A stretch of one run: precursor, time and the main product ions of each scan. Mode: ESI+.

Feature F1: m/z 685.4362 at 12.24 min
[685.434 ... 100; 683.391 ... 3; 425.207 ... 3]

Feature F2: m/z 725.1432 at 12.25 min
[725.149 ... 90; 709.487 ... 5; 707.459 ... 6; 687.447 ... 10; 686.444 ... 42; 685.435 ... 100; 510.332 ... 6; 481.316 ... 6; 452.282 ... 5; 417.247 ... 5]

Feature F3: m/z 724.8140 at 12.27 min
[724.812 ... 100; 709.810 ... 7; 707.460 ... 5; 687.436 ... 13; 686.441 ... 39; 685.434 ... 88; 649.403 ... 8; 591.384 ... 5; 568.362 ... 6; 533.324 ... 6; 510.324 ... 5; 481.306 ... 6; 425.215 ... 11; 365.225 ... 6]

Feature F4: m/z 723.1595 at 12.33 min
[709.812 ... 11; 709.487 ... 15; 686.445 ... 44; 685.436 ... 100; 626.912 ... 10; 510.319 ... 11; 481.309 ... 12; 423.767 ... 9; 399.233 ... 10]

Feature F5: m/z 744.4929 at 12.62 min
[744.496 ... 100; 729.164 ... 5; 425.207 ... 8; 90.978 ... 5]

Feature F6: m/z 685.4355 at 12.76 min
[685.437 ... 100; 219.140 ... 4]

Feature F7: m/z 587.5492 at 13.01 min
[587.550 ... 100; 197.076 ... 1]

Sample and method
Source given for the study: food metagenome
MS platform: maXis
Extract: ethanol
Material: food and beverage
Method: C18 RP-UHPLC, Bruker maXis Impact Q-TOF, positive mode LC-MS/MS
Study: Global Foodomics dataset 3500
